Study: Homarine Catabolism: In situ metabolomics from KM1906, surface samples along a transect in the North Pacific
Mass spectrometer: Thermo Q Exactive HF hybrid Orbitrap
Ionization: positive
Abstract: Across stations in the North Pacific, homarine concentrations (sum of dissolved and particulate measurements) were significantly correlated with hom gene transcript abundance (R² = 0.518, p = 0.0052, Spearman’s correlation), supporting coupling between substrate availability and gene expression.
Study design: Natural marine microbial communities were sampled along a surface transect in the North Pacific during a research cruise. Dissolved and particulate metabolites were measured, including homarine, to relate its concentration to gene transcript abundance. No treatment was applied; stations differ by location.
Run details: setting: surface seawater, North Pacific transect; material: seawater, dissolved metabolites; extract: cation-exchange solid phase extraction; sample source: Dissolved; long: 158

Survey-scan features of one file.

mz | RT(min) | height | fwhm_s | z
182.033 | 9.61 | 1.7e4 | 23 | -
157.170 | 9.61 | 1.7e4 | 12 | -
166.087 | 9.61 | 1.6e4 | 11 | -
237.006 | 9.62 | 2.9e4 | 14 | -
258.040 | 9.62 | 2.0e4 | 12 | -
137.082 | 9.62 | 1.6e4 | 34 | -
97.065 | 9.62 | 1.6e4 | 30 | -
332.186 | 9.62 | 1.5e4 | 28 | -
77.039 | 9.64 | 3.0e4 | 154 | -
336.862 | 9.64 | 2.9e4 | 11 | -
211.108 | 9.64 | 2.0e4 | 55 | -
230.065 | 9.64 | 1.9e4 | 73 | -
114.067 | 9.64 | 1.8e4 | 61 | -
276.896 | 9.65 | 4.0e4 | 10 | -
222.950 | 9.65 | 2.0e4 | 59 | -
151.062 | 9.65 | 1.8e4 | 17 | -
133.106 | 9.65 | 1.8e4 | 18 | -
105.068 | 9.65 | 1.5e4 | 43 | -
127.050 | 9.65 | 1.5e4 | 9 | -
136.051 | 9.67 | 4.4e4 | 5 | -
235.008 | 9.67 | 2.7e4 | 19 | -
227.314 | 9.67 | 2.2e4 | 54 | -
148.097 | 9.67 | 2.1e4 | 29 | -
278.893 | 9.67 | 2.1e4 | 11 | -
187.144 | 9.67 | 2.0e4 | 41 | -
176.140 | 9.67 | 1.8e4 | 10 | -
123.067 | 9.67 | 1.8e4 | 48 | -
155.950 | 9.67 | 1.5e4 | 8 | -
134.081 | 9.68 | 5.6e4 | 16 | -
266.100 | 9.68 | 2.0e4 | 40 | -
356.280 | 9.68 | 1.5e4 | 16 | -
352.910 | 9.68 | 1.5e4 | 18 | -
552.872 | 9.70 | 2.5e4 | 59 | -
120.941 | 9.70 | 1.9e4 | 8 | -
106.075 | 9.70 | 1.7e4 | 51 | -
147.081 | 9.70 | 1.6e4 | 12 | -
195.122 | 9.71 | 2.6e4 | 78 | -
128.144 | 9.71 | 1.6e4 | 39 | -
117.066 | 9.74 | 2.0e4 | 79 | -
110.061 | 9.74 | 1.9e4 | 35 | -
124.041 | 9.74 | 1.5e4 | 12 | -
319.055 | 9.76 | 1.8e4 | 19 | -
193.095 | 9.76 | 1.5e4 | 15 | -
162.113 | 9.78 | 2.9e4 | 20 | -
188.128 | 9.78 | 2.2e4 | 44 | -
430.025 | 9.78 | 2.1e4 | 30 | -
155.107 | 9.78 | 1.9e4 | 20 | -
151.097 | 9.79 | 2.0e4 | 44 | -
68.050 | 9.79 | 1.5e4 | 30 | -
155.118 | 9.81 | 1.5e4 | 28 | -
300.977 | 9.82 | 1.8e4 | 19 | -
343.154 | 9.82 | 1.6e4 | 32 | -
212.033 | 9.84 | 4.2e4 | 66 | -
382.131 | 9.84 | 3.2e4 | 31 | -
227.309 | 9.84 | 2.3e4 | 26 | -
139.050 | 9.84 | 2.1e4 | 76 | -
160.097 | 9.84 | 2.0e4 | 40 | -
151.112 | 9.84 | 1.9e4 | 51 | -
299.943 | 9.84 | 1.9e4 | 8 | -
136.047 | 9.84 | 1.9e4 | 13 | -
96.033 | 9.84 | 1.9e4 | 46 | -
244.061 | 9.84 | 1.8e4 | 13 | -
318.028 | 9.84 | 1.8e4 | 19 | -
114.067 | 9.84 | 1.7e4 | 46 | -
445.166 | 9.84 | 1.6e4 | 13 | -
170.129 | 9.84 | 1.6e4 | 24 | -
166.975 | 9.85 | 2.4e4 | 37 | -
318.939 | 9.85 | 1.8e4 | 17 | -
319.001 | 9.85 | 1.8e4 | 14 | -
253.999 | 9.85 | 1.8e4 | 6 | -
279.903 | 9.87 | 4.2e4 | 16 | -
183.161 | 9.87 | 4.0e4 | 29 | -
357.099 | 9.87 | 1.6e4 | 36 | -
124.040 | 9.87 | 1.6e4 | 20 | -
152.046 | 9.88 | 7.8e4 | 15 | -
179.074 | 9.88 | 3.9e4 | 17 | -
256.166 | 9.88 | 2.1e4 | 81 | -
129.957 | 9.88 | 1.6e4 | 9 | -
146.093 | 9.88 | 1.5e4 | 11 | -
166.054 | 9.88 | 1.5e4 | 9 | -
252.046 | 9.88 | 1.5e4 | 15 | -
291.069 | 9.90 | 2.3e4 | 27 | -
73.040 | 9.90 | 1.8e4 | 11 | -
354.099 | 9.91 | 3.2e4 | 36 | -
188.027 | 9.91 | 3.2e4 | 50 | -
106.053 | 9.91 | 1.8e4 | 23 | -
322.867 | 9.91 | 1.7e4 | 9 | -
253.029 | 9.93 | 3.0e4 | 17 | -
178.123 | 9.93 | 2.5e4 | 49 | -
369.135 | 9.93 | 2.3e4 | 80 | -
153.091 | 9.93 | 1.8e4 | 23 | -
188.092 | 9.93 | 1.8e4 | 24 | -
284.295 | 9.93 | 1.6e4 | 10 | -
129.066 | 9.95 | 5.8e4 | 18 | -
193.050 | 9.95 | 2.2e4 | 14 | -
224.113 | 9.95 | 2.0e4 | 20 | -
146.118 | 9.95 | 2.0e4 | 7 | -
211.097 | 9.95 | 1.8e4 | 13 | -
60.058 | 9.96 | 3.8e4 | 81 | -
422.870 | 9.96 | 1.8e4 | 12 | -
